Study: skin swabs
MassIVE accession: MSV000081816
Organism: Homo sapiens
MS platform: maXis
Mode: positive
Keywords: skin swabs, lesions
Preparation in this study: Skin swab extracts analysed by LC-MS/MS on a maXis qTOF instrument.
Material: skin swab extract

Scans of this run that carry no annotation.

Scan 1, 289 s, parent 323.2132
259.205 / 999; 173.132 / 603; 305.208 / 245; 287.196 / 171; 260.209 / 168; 174.136 / 123; 241.194 / 106; 121.103 / 96; 113.095 / 91; 277.215 / 89

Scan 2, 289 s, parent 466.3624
464.390 / 999; 286.271 / 347; 374.325 / 145; 287.274 / 143; 375.323 / 121; 220.149 / 102; 405.299 / 77; 89.057 / 77; 241.195 / 71; 256.265 / 63

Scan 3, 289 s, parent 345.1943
343.188 / 999; 309.199 / 231; 137.127 / 196; 327.236 / 191; 151.146 / 171; 111.042 / 158; 254.997 / 156; 325.175 / 152; 240.236 / 128; 251.199 / 121

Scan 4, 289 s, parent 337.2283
245.225 / 999; 273.221 / 929; 301.215 / 790; 319.226 / 755; 291.230 / 734; 292.236 / 254; 193.120 / 233; 255.207 / 229; 302.218 / 227; 271.205 / 210

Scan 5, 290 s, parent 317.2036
280.263 / 999; 271.205 / 975; 215.141 / 473; 299.202 / 401; 253.194 / 396; 243.209 / 288; 211.148 / 260; 298.273 / 226; 281.261 / 221; 197.131 / 196

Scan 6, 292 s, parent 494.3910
300.287 / 999; 256.265 / 994; 344.317 / 633; 257.260 / 506; 432.368 / 344; 212.235 / 318; 476.405 / 294; 177.109 / 259; 477.391 / 191; 340.177 / 179

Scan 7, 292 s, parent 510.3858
508.421 / 999; 507.833 / 400; 508.333 / 284; 508.382 / 278; 360.053 / 271; 418.360 / 269; 380.154 / 224; 183.109 / 222; 400.736 / 215; 286.274 / 207

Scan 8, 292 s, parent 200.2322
200.235 / 999; 200.212 / 105; 200.284 / 63

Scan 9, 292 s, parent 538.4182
300.290 / 999; 256.270 / 468; 133.088 / 306; 432.373 / 281; 237.079 / 237; 257.272 / 216; 344.320 / 209; 301.298 / 207; 238.252 / 177; 345.315 / 176

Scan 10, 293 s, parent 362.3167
212.237 / 999; 213.240 / 176; 176.123 / 82; 123.112 / 81; 152.065 / 73; 201.108 / 67; 155.090 / 63; 215.137 / 61; 239.137 / 60; 279.237 / 59

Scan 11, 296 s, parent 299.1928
145.102 / 999; 240.231 / 172; 171.119 / 168; 197.133 / 91; 279.174 / 91; 146.103 / 82; 169.104 / 79; 123.119 / 71; 167.081 / 71; 181.099 / 70

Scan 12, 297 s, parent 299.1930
145.101 / 999; 197.132 / 219; 239.179 / 202; 297.191 / 181; 240.245 / 168; 255.209 / 157; 133.104 / 154; 169.099 / 153; 284.172 / 153; 253.196 / 139

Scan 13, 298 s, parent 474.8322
133.086 / 999; 270.280 / 951; 346.300 / 580; 89.058 / 468; 289.726 / 272; 332.284 / 267; 446.390 / 253; 443.268 / 207; 472.370 / 193; 471.011 / 187

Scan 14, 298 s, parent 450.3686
212.237 / 999; 89.059 / 754; 358.332 / 491; 413.236 / 434; 254.235 / 356; 133.065 / 347; 252.247 / 323; 133.088 / 314; 408.218 / 305; 93.067 / 287

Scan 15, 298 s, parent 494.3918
89.058 / 999; 230.248 / 514; 270.277 / 514; 212.237 / 507; 133.087 / 489; 346.295 / 459; 107.067 / 334; 358.325 / 312; 355.229 / 263; 213.239 / 241

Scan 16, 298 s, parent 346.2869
227.201 / 999; 329.002 / 323; 327.008 / 219; 252.995 / 174; 283.162 / 170; 191.069 / 161; 327.196 / 157; 250.995 / 155; 215.067 / 151; 321.117 / 149

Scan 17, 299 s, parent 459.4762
230.248 / 999; 231.251 / 149

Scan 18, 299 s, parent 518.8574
230.251 / 999; 270.279 / 943; 133.093 / 894; 346.298 / 721; 177.149 / 567; 245.078 / 559; 93.069 / 507; 517.326 / 503; 289.736 / 488; 177.166 / 484

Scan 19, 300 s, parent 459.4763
230.248 / 999; 231.250 / 131; 212.241 / 22

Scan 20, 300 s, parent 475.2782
89.060 / 999; 457.279 / 979; 473.312 / 964; 141.127 / 728; 133.091 / 668; 472.336 / 622; 229.144 / 592; 305.218 / 578; 165.090 / 562; 147.086 / 517

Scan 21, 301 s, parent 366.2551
348.249 / 999; 349.211 / 365; 342.281 / 313; 159.113 / 297; 93.070 / 257; 196.129 / 245; 170.081 / 236; 364.126 / 236; 264.194 / 233; 210.116 / 218

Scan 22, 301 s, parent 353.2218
307.225 / 999; 287.197 / 962; 167.106 / 767; 289.218 / 599; 335.219 / 581; 319.228 / 520; 260.005 / 460; 149.097 / 446; 320.226 / 441; 274.196 / 409

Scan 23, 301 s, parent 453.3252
407.331 / 999; 201.165 / 717; 187.147 / 620; 247.169 / 619; 189.163 / 556; 235.169 / 476; 219.173 / 471; 191.178 / 438; 408.347 / 305; 93.072 / 297

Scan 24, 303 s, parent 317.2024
271.205 / 999; 272.207 / 323; 215.144 / 277; 253.197 / 256; 299.204 / 244; 273.221 / 230; 243.137 / 207; 256.185 / 202; 173.130 / 163; 301.211 / 162

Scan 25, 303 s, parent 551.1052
193.049 / 999; 385.094 / 524; 149.023 / 291; 533.106 / 123; 341.060 / 105; 194.055 / 43; 386.103 / 41; 133.086 / 37; 534.107 / 36; 342.072 / 35

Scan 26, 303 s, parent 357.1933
355.175 / 999; 292.988 / 985; 355.222 / 873; 341.272 / 760; 311.218 / 654; 266.219 / 641; 97.061 / 605; 256.211 / 605; 292.227 / 549; 296.207 / 542

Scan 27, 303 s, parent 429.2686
193.052 / 999; 343.145 / 967; 411.267 / 928; 427.245 / 765; 169.101 / 757; 181.083 / 695; 204.983 / 647; 395.304 / 632; 393.244 / 624; 412.285 / 624

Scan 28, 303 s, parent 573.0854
133.087 / 999; 210.114 / 640; 495.225 / 527; 260.156 / 522; 131.073 / 500; 281.098 / 490; 531.913 / 486; 143.112 / 481; 570.333 / 477; 294.679 / 468

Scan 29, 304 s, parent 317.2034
215.142 / 999; 271.205 / 998; 253.193 / 717; 299.203 / 554; 272.213 / 305; 273.220 / 293; 243.209 / 280; 234.126 / 196; 255.211 / 180; 233.119 / 179

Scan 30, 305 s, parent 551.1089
193.046 / 999; 133.085 / 500; 115.957 / 456; 147.102 / 456; 549.305 / 449; 228.117 / 429; 388.137 / 385; 107.084 / 381; 236.199 / 351; 345.226 / 331

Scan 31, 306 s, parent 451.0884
213.203 / 999; 212.205 / 729; 428.671 / 644; 444.289 / 644; 168.169 / 605; 290.164 / 591; 354.085 / 591; 312.224 / 572; 300.208 / 559; 183.117 / 552

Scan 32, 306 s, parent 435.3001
228.121 / 999; 417.300 / 819; 381.276 / 390; 399.290 / 264; 197.131 / 224; 249.169 / 209; 229.126 / 207; 117.053 / 203; 201.097 / 201; 373.265 / 189

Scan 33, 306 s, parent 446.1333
444.369 / 999; 429.119 / 631; 307.266 / 288; 430.119 / 165; 443.230 / 151; 444.314 / 146; 385.096 / 131; 325.266 / 125; 356.084 / 122; 191.124 / 120

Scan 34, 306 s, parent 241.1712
241.175 / 999; 223.206 / 216

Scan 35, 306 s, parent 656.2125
228.117 / 999; 133.091 / 490; 177.110 / 331; 193.047 / 230; 147.098 / 221; 247.166 / 217; 451.101 / 215; 102.067 / 200; 101.061 / 184; 240.099 / 169

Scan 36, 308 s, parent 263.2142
151.096 / 999; 133.086 / 642; 89.058 / 559; 157.161 / 227; 201.169 / 192; 97.995 / 149; 219.197 / 145; 152.098 / 126

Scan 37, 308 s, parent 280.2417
263.222 / 999; 151.096 / 273; 133.086 / 199; 264.233 / 101; 152.099 / 79; 89.065 / 59; 262.221 / 53; 113.131 / 49; 152.999 / 42; 166.094 / 35

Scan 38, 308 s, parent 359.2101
357.208 / 999; 89.064 / 632; 127.075 / 509; 281.024 / 426; 299.113 / 406; 168.132 / 387; 165.127 / 313; 340.115 / 313; 225.137 / 299; 341.165 / 250

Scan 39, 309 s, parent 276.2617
274.251 / 999; 218.109 / 749; 175.075 / 703; 274.278 / 684; 220.173 / 610; 157.038 / 388; 252.949 / 388

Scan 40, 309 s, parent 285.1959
135.124 / 999; 230.091 / 930; 283.308 / 876; 133.102 / 623; 225.124 / 599; 163.153 / 561; 205.176 / 553; 258.239 / 430; 269.164 / 415; 123.117 / 400

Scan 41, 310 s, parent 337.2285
335.225 / 999; 319.210 / 574; 272.216 / 478; 273.226 / 478; 289.212 / 433; 331.214 / 425; 181.120 / 377; 165.131 / 361; 262.217 / 353; 300.263 / 353

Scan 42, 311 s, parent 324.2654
307.248 / 999; 308.250 / 204; 195.121 / 132; 177.114 / 104; 201.183 / 99; 133.085 / 86; 89.059 / 55; 307.301 / 27; 267.156 / 24; 245.207 / 23

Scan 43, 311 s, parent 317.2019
271.206 / 999; 256.182 / 196; 272.210 / 159; 157.104 / 138; 211.148 / 124; 243.213 / 115; 299.210 / 110; 199.150 / 110; 173.129 / 104; 131.087 / 103

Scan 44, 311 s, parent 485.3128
483.305 / 999; 117.088 / 657; 228.112 / 611; 168.104 / 487; 161.121 / 470; 283.198 / 452; 167.117 / 448; 358.210 / 448; 373.201 / 444; 250.180 / 440

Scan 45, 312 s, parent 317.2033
271.204 / 999; 243.214 / 230; 131.085 / 209; 199.149 / 157; 300.206 / 146; 256.189 / 112; 299.205 / 108; 272.210 / 103; 173.100 / 92; 183.115 / 86

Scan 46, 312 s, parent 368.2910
351.274 / 999; 268.261 / 273; 352.275 / 217; 133.085 / 99; 239.144 / 91; 177.111 / 51; 201.185 / 46; 89.060 / 41; 245.212 / 38; 157.158 / 28

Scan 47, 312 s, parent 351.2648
239.149 / 999; 89.060 / 788; 133.087 / 742; 177.112 / 538; 167.106 / 455; 157.162 / 355; 287.197 / 342; 201.185 / 261; 333.213 / 223; 317.210 / 222

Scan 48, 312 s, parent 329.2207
295.224 / 999; 143.015 / 789; 287.195 / 771; 254.111 / 753; 216.104 / 745; 327.155 / 745; 224.124 / 640; 269.182 / 622; 160.118 / 570; 273.180 / 561

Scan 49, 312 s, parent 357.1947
339.199 / 999; 271.203 / 514; 340.197 / 470; 255.211 / 416; 167.110 / 376; 339.279 / 373; 355.260 / 358; 209.003 / 322; 251.915 / 315; 203.177 / 311

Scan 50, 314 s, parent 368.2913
268.264 / 999; 351.274 / 888; 289.216 / 187; 349.197 / 135; 352.290 / 134; 89.058 / 115; 221.139 / 110; 228.122 / 105; 304.199 / 105; 133.083 / 100

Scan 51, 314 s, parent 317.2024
273.219 / 999; 271.207 / 987; 301.212 / 832; 109.097 / 654; 193.122 / 582; 200.157 / 511; 179.141 / 500; 245.167 / 493; 159.115 / 481; 230.064 / 481

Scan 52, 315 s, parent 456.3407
439.325 / 999; 440.333 / 298; 133.086 / 118; 177.112 / 93; 327.197 / 73; 221.137 / 63; 245.209 / 58; 89.060 / 52; 134.089 / 44; 289.237 / 39

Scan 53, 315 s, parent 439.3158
437.193 / 999; 133.090 / 157; 245.210 / 105; 201.184 / 81; 327.193 / 66; 177.116 / 64; 113.135 / 59; 437.307 / 50; 351.270 / 42; 323.293 / 40

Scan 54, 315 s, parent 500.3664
483.349 / 999; 484.358 / 281; 133.085 / 193; 245.211 / 125; 201.185 / 118; 89.060 / 106; 485.361 / 72; 157.161 / 70; 134.091 / 54; 486.368 / 53

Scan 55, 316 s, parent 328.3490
268.261 / 999; 269.270 / 380; 325.908 / 347; 326.319 / 308; 284.122 / 302; 110.970 / 279; 316.160 / 279; 241.212 / 247; 187.075 / 243; 213.087 / 243

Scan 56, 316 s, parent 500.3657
483.352 / 999; 484.357 / 216; 89.058 / 147; 133.086 / 130; 245.209 / 78; 265.166 / 77; 177.115 / 77; 371.236 / 70; 485.364 / 65; 157.159 / 50

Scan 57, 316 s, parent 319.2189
273.221 / 999; 149.092 / 199; 255.210 / 135; 199.148 / 122; 231.171 / 111; 245.231 / 99; 160.087 / 96; 147.120 / 90; 145.102 / 77; 190.127 / 77

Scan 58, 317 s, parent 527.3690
133.085 / 999; 221.133 / 549; 177.111 / 470; 89.059 / 456; 201.183 / 448; 178.119 / 350; 525.308 / 338; 453.344 / 304; 395.313 / 251; 429.126 / 219

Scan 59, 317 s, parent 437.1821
435.285 / 999; 417.272 / 166; 89.060 / 165; 313.194 / 103; 107.071 / 99; 133.090 / 95; 311.244 / 93; 316.155 / 92; 165.107 / 84; 149.135 / 83

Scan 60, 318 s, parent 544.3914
527.378 / 999; 133.084 / 837; 528.383 / 679; 165.086 / 571; 245.212 / 505; 110.037 / 486; 541.429 / 486; 498.493 / 440; 498.524 / 420; 542.301 / 378

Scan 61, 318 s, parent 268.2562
215.028 / 999; 85.102 / 911; 223.206 / 894; 240.135 / 859; 259.174 / 798; 235.085 / 727; 131.083 / 675; 245.025 / 657; 109.060 / 614; 192.035 / 578

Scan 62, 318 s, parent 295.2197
277.212 / 999; 171.106 / 526; 97.099 / 479; 259.204 / 471; 279.221 / 415; 277.249 / 352; 95.088 / 278; 260.062 / 231; 159.115 / 228; 137.135 / 226

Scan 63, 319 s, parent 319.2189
273.222 / 999; 274.229 / 702; 255.212 / 279; 283.208 / 276; 186.138 / 267; 208.844 / 267; 191.155 / 252; 243.215 / 252; 113.965 / 240; 199.140 / 240

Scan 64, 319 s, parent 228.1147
217.094 / 999; 149.144 / 951; 153.127 / 640; 173.976 / 611; 207.014 / 349

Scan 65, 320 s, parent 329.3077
268.263 / 999; 269.268 / 155

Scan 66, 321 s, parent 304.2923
136.112 / 999; 91.053 / 162; 302.280 / 102; 257.227 / 94; 201.160 / 85; 109.102 / 75; 259.230 / 74; 149.131 / 73; 149.146 / 56; 134.102 / 54

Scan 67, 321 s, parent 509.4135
266.208 / 999; 267.208 / 142; 428.335 / 116; 314.266 / 102; 358.293 / 77; 490.367 / 72; 402.320 / 66; 270.242 / 60; 133.087 / 52; 307.231 / 49

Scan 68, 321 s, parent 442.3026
362.324 / 999; 323.255 / 517; 212.233 / 501; 173.080 / 382; 440.303 / 359; 133.097 / 291; 165.059 / 275; 199.024 / 268; 330.180 / 268; 265.184 / 252

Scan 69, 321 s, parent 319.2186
273.222 / 999; 303.196 / 975; 317.210 / 713; 301.220 / 417; 285.183 / 363; 275.200 / 304; 274.223 / 286; 162.136 / 244; 257.193 / 216; 231.220 / 207

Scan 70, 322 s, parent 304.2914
136.112 / 999; 91.055 / 562; 137.111 / 161; 302.284 / 152; 302.215 / 138; 92.057 / 131; 201.160 / 113; 153.093 / 108; 188.112 / 91; 257.227 / 87

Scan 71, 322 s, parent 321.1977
303.194 / 999; 285.184 / 876; 275.203 / 406; 304.194 / 385; 257.190 / 322; 274.223 / 259; 319.227 / 254; 273.220 / 235; 321.201 / 171; 301.219 / 143

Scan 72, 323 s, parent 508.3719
402.319 / 999; 314.268 / 963; 358.294 / 696; 446.351 / 559; 491.373 / 357; 447.343 / 265; 490.375 / 257; 120.077 / 239; 220.155 / 227; 177.108 / 219

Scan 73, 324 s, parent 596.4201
446.346 / 999; 402.326 / 982; 358.294 / 703; 403.322 / 442; 133.085 / 325; 491.378 / 282; 226.215 / 229; 314.267 / 216; 177.112 / 210; 490.371 / 200

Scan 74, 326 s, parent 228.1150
211.210 / 999; 98.974 / 802

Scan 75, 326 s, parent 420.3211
226.216 / 999; 227.220 / 135; 381.197 / 76; 115.072 / 62; 84.960 / 59; 356.152 / 48; 103.074 / 42; 418.149 / 39; 200.995 / 37; 359.221 / 37

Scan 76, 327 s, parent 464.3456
226.216 / 999; 227.217 / 183; 157.124 / 65; 420.322 / 57; 282.185 / 49; 145.099 / 48; 281.736 / 38; 416.261 / 38; 184.179 / 35; 226.268 / 35

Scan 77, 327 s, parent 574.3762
253.202 / 999; 103.040 / 770; 543.886 / 695; 101.060 / 682; 376.209 / 675; 89.058 / 662; 133.088 / 662; 561.388 / 662; 572.355 / 641; 298.675 / 628

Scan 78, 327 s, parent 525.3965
226.215 / 999; 508.381 / 568; 177.112 / 201; 227.224 / 188; 228.115 / 186; 509.391 / 169; 89.061 / 136; 203.177 / 117; 183.093 / 110; 525.391 / 105

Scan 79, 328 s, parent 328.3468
326.342 / 999; 268.260 / 621; 235.205 / 386; 285.194 / 345; 217.195 / 335; 185.033 / 311; 193.087 / 297; 109.100 / 209; 293.108 / 206; 113.099 / 198

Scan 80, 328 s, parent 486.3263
413.269 / 999; 249.185 / 967; 185.149 / 959; 95.049 / 777; 443.371 / 769; 174.068 / 753; 181.122 / 729; 261.196 / 706; 354.157 / 698; 441.338 / 698

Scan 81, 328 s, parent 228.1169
151.038 / 999; 174.139 / 629; 131.003 / 454; 163.964 / 399

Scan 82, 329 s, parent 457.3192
411.330 / 999; 187.151 / 871; 393.314 / 641; 439.329 / 476; 412.329 / 384; 189.163 / 337; 237.191 / 330; 205.157 / 277; 167.109 / 269; 188.153 / 265

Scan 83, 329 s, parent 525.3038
457.332 / 999; 411.327 / 526; 522.605 / 374; 133.086 / 372; 254.245 / 367; 305.152 / 305; 523.278 / 265; 155.103 / 258; 118.000 / 255; 101.095 / 250

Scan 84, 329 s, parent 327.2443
217.195 / 999; 268.264 / 815; 237.244 / 803; 80.946 / 643; 121.102 / 636; 229.135 / 559; 135.114 / 547; 267.137 / 541; 311.243 / 488; 139.113 / 458

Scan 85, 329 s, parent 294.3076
107.070 / 999; 198.219 / 999; 277.245 / 999; 188.124 / 909; 230.040 / 898; 211.087 / 864; 109.098 / 853; 209.134 / 853; 172.033 / 718; 103.074 / 595

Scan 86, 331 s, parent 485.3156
412.329 / 999; 411.332 / 767; 457.334 / 750; 393.319 / 501; 417.235 / 438; 242.024 / 392; 341.249 / 365; 172.084 / 362; 394.313 / 359; 150.076 / 352

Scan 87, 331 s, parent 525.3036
523.332 / 999; 505.214 / 761; 239.214 / 707; 411.335 / 585; 521.321 / 560; 507.289 / 524; 293.207 / 518; 523.460 / 506; 209.116 / 481; 265.038 / 481

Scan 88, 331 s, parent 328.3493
326.340 / 999; 268.258 / 258; 223.110 / 177; 311.216 / 158; 314.666 / 143; 269.185 / 102; 293.212 / 98; 270.191 / 86; 270.162 / 83; 246.033 / 74

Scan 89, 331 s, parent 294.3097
294.314 / 999; 209.150 / 70; 161.106 / 69; 292.276 / 57; 97.102 / 52; 158.991 / 36; 247.119 / 33; 219.216 / 21

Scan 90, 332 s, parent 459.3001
441.299 / 999; 395.293 / 406; 442.302 / 353; 187.146 / 200; 397.304 / 150; 397.271 / 145; 396.291 / 137; 377.281 / 128; 161.130 / 97; 369.281 / 89

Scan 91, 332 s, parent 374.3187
255.232 / 999; 256.233 / 361; 257.231 / 88; 315.233 / 56; 284.185 / 46; 203.123 / 42; 231.111 / 40; 338.237 / 40; 241.212 / 39; 257.819 / 39

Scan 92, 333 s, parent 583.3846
101.059 / 999; 239.150 / 543; 103.077 / 479; 204.139 / 471; 99.986 / 467; 563.383 / 432; 503.318 / 417; 254.045 / 402; 126.073 / 387; 298.172 / 387

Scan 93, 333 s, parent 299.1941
253.195 / 999; 254.198 / 161; 197.131 / 149; 159.116 / 135; 211.147 / 129; 173.133 / 101; 155.087 / 86; 181.099 / 85; 133.102 / 61; 281.184 / 56

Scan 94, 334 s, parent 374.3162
372.309 / 999; 255.236 / 462; 256.234 / 334; 195.109 / 245; 339.265 / 242; 372.227 / 222; 337.259 / 206; 315.188 / 199; 257.244 / 183; 110.068 / 174

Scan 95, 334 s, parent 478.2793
306.281 / 999; 307.290 / 131; 308.285 / 85; 446.336 / 61; 170.093 / 60; 417.172 / 60; 475.319 / 59; 409.149 / 58; 306.339 / 54; 151.074 / 52

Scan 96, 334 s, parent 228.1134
145.993 / 999; 97.101 / 868; 183.148 / 833; 177.139 / 381; 163.106 / 285

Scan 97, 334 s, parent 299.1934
253.195 / 999; 211.148 / 326; 254.198 / 179; 173.133 / 70; 239.137 / 57; 159.118 / 55; 281.188 / 53; 169.098 / 52; 212.152 / 51; 155.085 / 47

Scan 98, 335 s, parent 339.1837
321.181 / 999; 322.185 / 255; 321.258 / 178; 275.245 / 152; 337.228 / 148; 321.238 / 118; 301.211 / 99; 320.249 / 94; 175.144 / 91; 273.222 / 81

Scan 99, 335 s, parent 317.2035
299.200 / 999; 271.211 / 509; 211.148 / 505; 300.204 / 433; 273.225 / 246; 197.135 / 245; 272.214 / 226; 258.280 / 221; 253.193 / 206; 91.051 / 142

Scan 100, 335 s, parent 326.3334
165.023 / 999; 324.163 / 987; 324.254 / 776; 187.149 / 753; 265.258 / 600; 324.319 / 223

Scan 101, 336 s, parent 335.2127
299.201 / 999; 259.168 / 959; 201.162 / 939; 271.207 / 886; 159.118 / 734; 260.177 / 578; 289.222 / 540; 317.211 / 540; 119.084 / 409; 300.216 / 381

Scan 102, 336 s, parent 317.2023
271.205 / 999; 301.218 / 855; 229.162 / 791; 273.229 / 630; 163.110 / 607; 159.078 / 496; 255.208 / 496; 147.117 / 473; 187.146 / 419; 93.073 / 369

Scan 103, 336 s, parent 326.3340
142.128 / 999; 296.139 / 714; 281.155 / 575; 216.068 / 523; 294.306 / 496; 307.228 / 483; 323.152 / 463; 285.135 / 443; 187.142 / 403; 243.838 / 384

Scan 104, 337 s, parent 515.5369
258.279 / 999; 133.084 / 412; 259.284 / 270; 497.371 / 244; 513.354 / 198; 330.981 / 175; 101.092 / 169; 256.296 / 168; 436.471 / 168; 189.132 / 166

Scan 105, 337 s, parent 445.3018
99.046 / 999; 333.174 / 672; 443.309 / 660; 189.103 / 629; 117.089 / 549; 397.312 / 549; 405.176 / 506; 263.187 / 469; 442.322 / 463; 415.301 / 426

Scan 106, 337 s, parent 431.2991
431.297 / 999; 228.120 / 494; 396.296 / 274; 413.297 / 216; 235.168 / 214; 161.132 / 184; 173.137 / 184; 359.292 / 180; 390.008 / 168; 237.184 / 166

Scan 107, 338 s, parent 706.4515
304.297 / 999; 262.127 / 700; 147.102 / 676; 537.993 / 670; 87.044 / 658; 413.236 / 617; 686.514 / 605; 304.317 / 593; 89.059 / 588; 648.457 / 564

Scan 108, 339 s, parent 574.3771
572.427 / 999; 238.141 / 782; 492.161 / 709; 311.259 / 657; 572.690 / 631; 155.897 / 611; 540.021 / 598; 309.188 / 565; 345.155 / 545; 335.166 / 526

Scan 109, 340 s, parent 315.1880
187.112 / 999; 213.128 / 283; 188.111 / 271; 131.083 / 181; 171.081 / 134; 281.248 / 110; 199.108 / 108; 269.185 / 91; 185.093 / 82; 229.127 / 81

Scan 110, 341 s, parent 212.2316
123.116 / 999; 195.134 / 782

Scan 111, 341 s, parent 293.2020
97.065 / 999; 105.066 / 849; 291.201 / 840; 291.249 / 822; 121.099 / 601; 123.118 / 424; 277.205 / 407

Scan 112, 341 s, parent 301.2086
212.236 / 999; 91.054 / 792; 255.207 / 146; 257.224 / 92; 177.098 / 81; 284.207 / 77; 285.223 / 73; 247.161 / 68; 197.142 / 66; 147.117 / 62

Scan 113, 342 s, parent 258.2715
256.303 / 999; 177.160 / 337; 256.269 / 191

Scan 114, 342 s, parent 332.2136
315.196 / 999; 187.111 / 267; 316.199 / 180; 188.114 / 123; 209.135 / 71; 197.139 / 51; 227.147 / 47; 95.085 / 42; 255.872 / 41; 214.170 / 41

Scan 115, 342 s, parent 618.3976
315.199 / 999; 133.090 / 970; 187.112 / 964; 337.174 / 941; 303.228 / 895; 303.191 / 860; 603.678 / 733; 252.244 / 658; 305.210 / 641; 206.143 / 629

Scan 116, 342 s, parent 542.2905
228.120 / 999; 230.126 / 76; 229.122 / 72; 540.406 / 59; 523.391 / 53; 369.282 / 52; 459.252 / 47; 206.128 / 46; 157.125 / 44; 248.189 / 44

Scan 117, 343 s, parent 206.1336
188.129 / 999; 149.103 / 283; 103.060 / 269; 76.076 / 203; 170.119 / 178; 171.960 / 89

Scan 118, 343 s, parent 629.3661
315.194 / 999; 317.210 / 135; 316.203 / 130; 315.155 / 117; 319.230 / 110; 178.108 / 60; 187.111 / 59; 219.153 / 58; 318.260 / 58; 244.083 / 55
